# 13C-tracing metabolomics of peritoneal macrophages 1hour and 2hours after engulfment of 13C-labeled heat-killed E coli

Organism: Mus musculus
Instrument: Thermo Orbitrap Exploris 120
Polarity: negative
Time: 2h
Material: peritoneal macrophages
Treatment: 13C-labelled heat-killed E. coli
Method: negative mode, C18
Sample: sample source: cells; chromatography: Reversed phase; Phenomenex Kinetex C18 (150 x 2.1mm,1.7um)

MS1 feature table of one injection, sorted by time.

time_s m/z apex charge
135 376.313 1.4e5 -
135 816.576 5.6e5 -
135 830.959 3.8e5 1
135 871.691 3.4e5 -
135 835.973 3.4e5 -
135 481.302 3.2e5 -
135 734.498 2.5e5 -
135 393.312 2.1e5 -
135 561.438 2.1e5 -
135 759.581 1.8e5 -
135 375.268 1.6e5 -
135 778.559 1.5e5 -
135 402.142 1.2e5 -
135 564.250 1.2e5 -
136 594.376 5.3e5 -
136 93.501 5.2e5 -
136 602.446 3.6e5 1
136 779.517 2.5e5 -
136 560.435 2.5e5 -
136 815.563 2.2e5 -
136 93.612 1.8e5 -
136 467.298 1.4e5 -
136 802.560 1.4e5 -
136 221.155 4.9e5 -
136 389.331 4.5e5 -
136 763.511 3.9e5 -
136 197.155 2.9e5 -
136 585.528 2.9e5 -
136 395.239 2.5e5 -
136 711.479 1.3e5 -
136 241.217 1.1e5 -
136 78.919 6.4e5 -
136 813.548 4.2e5 -
136 613.033 2.0e5 -
136 121.030 1.4e5 -
136 289.165 1.2e5 -
136 121.016 1.2e5 -
136 752.560 1.2e5 -
137 521.220 6.6e5 -
137 734.534 5.2e5 1
137 535.413 4.6e5 -
137 761.517 4.2e5 -
137 905.519 3.7e5 1
137 471.264 3.2e5 -
137 539.326 3.1e5 -
137 165.019 2.8e5 -
137 523.217 2.6e5 -
137 830.475 2.2e5 -
137 796.546 2.1e5 -
137 435.164 2.0e5 -
137 257.212 1.9e5 -
137 178.067 1.6e5 -
137 456.271 1.6e5 -
137 588.988 1.5e5 -
137 392.318 5.0e5 -
137 688.581 4.6e5 -
137 433.167 4.3e5 -
137 722.513 3.8e5 -
137 614.358 3.3e5 -
137 613.560 3.2e5 -
137 405.286 3.2e5 -
137 447.245 2.8e5 -
137 365.279 2.6e5 -
137 429.245 2.5e5 -
137 448.187 2.3e5 -
137 341.270 2.3e5 -
137 673.481 2.1e5 -
137 735.501 2.0e5 -
137 409.262 1.9e5 -
137 160.936 1.9e5 -
137 699.497 1.6e5 -
137 762.531 5.3e5 -
137 90.946 5.1e5 -
137 491.360 4.1e5 -
137 843.482 3.8e5 -
137 469.293 3.4e5 -
137 673.965 2.9e5 -
137 526.203 2.7e5 -
137 89.024 2.5e5 -
137 758.579 2.5e5 -
137 818.453 2.1e5 -
137 784.513 1.7e5 -
137 845.634 1.7e5 -
137 87.617 1.4e5 -
137 101.024 1.3e5 -
137 94.925 1.1e5 -
137 87.009 2.8e5 -
137 831.461 2.7e5 -
137 330.292 2.6e5 -
137 80.002 1.4e5 -
138 369.268 3.5e5 -
138 299.259 2.2e5 -
138 737.537 2.1e5 -
138 842.592 2.1e5 -
138 528.310 2.1e5 -
138 698.470 1.8e5 -
138 423.112 4.3e5 -
138 96.392 4.1e5 -
138 817.951 2.0e5 -
138 596.348 1.8e5 -
138 171.103 1.3e5 -
138 426.187 5.5e5 -
138 437.128 5.0e5 -
138 537.383 4.9e5 -
138 97.328 4.4e5 -
138 155.002 4.3e5 -
138 616.462 4.1e5 1
138 840.567 4.0e5 -
138 758.498 3.4e5 -
138 413.231 3.2e5 -
138 285.244 3.2e5 -
138 551.363 2.8e5 -
138 717.471 2.8e5 -
138 855.502 2.7e5 -
138 389.337 2.4e5 -
138 375.270 2.4e5 -
138 831.503 2.3e5 -
138 481.115 1.7e5 -
138 313.165 1.5e5 -
138 389.254 1.4e5 -
138 281.249 1.4e5 -
138 428.185 1.4e5 -
138 702.542 1.2e5 -
138 383.257 3.1e5 -
138 814.559 2.9e5 -
138 647.466 2.2e5 -
138 140.986 1.9e5 -
138 343.164 1.7e5 -
138 187.098 1.3e5 -
138 492.362 1.2e5 -
139 344.170 5.7e5 -
139 199.170 4.9e5 -
139 805.502 3.3e5 -
139 365.249 3.1e5 -
139 375.314 2.3e5 -
139 586.532 2.1e5 -
139 126.905 1.4e5 -
139 796.512 6.3e5 -
139 88.167 4.5e5 -
139 68.996 4.3e5 -
139 472.346 2.9e5 -
139 768.532 2.7e5 -
139 796.546 2.4e5 -
139 468.332 2.3e5 -
139 507.191 1.9e5 -
139 417.208 1.7e5 -
139 80.917 6.6e5 -
139 452.279 5.9e5 -
139 423.074 5.6e5 -
139 471.342 4.9e5 -
139 470.339 4.1e5 -
139 93.725 2.0e5 -
139 612.386 1.9e5 -
139 685.463 1.4e5 -
140 604.958 6.5e5 -
140 367.270 5.8e5 -
140 822.560 5.4e5 1
140 606.956 4.1e5 -
140 702.597 3.2e5 -
140 251.096 3.2e5 -
140 469.335 2.3e5 -
140 470.286 2.0e5 -
140 748.525 1.5e5 -
140 673.463 3.6e5 -
140 365.279 3.3e5 -
140 425.071 2.6e5 -
140 595.388 2.4e5 -
140 585.399 2.2e5 -
140 412.237 1.5e5 -
140 307.205 1.4e5 -
140 96.615 4.6e5 -
140 128.010 3.9e5 -
140 241.073 3.2e5 -
140 836.474 1.7e5 -
140 91.317 1.6e5 -
140 202.076 1.4e5 -
140 534.355 3.2e5 -
140 65.015 2.9e5 -
140 763.533 2.8e5 -
140 795.550 2.7e5 -
140 248.582 2.3e5 -
140 723.517 2.0e5 -
140 728.560 2.0e5 -
140 266.151 1.9e5 -
140 779.589 1.9e5 -
140 382.263 1.8e5 -
140 518.263 1.2e5 -
141 535.403 5.7e5 1
141 277.184 5.5e5 -
141 135.945 4.9e5 -
141 85.501 4.5e5 -
141 745.559 3.5e5 -
141 847.647 3.4e5 1
141 699.478 3.0e5 -
141 299.099 2.9e5 -
141 293.179 2.9e5 -
141 677.449 2.6e5 1
141 821.567 2.5e5 -
141 788.523 2.4e5 -
141 766.539 2.2e5 -
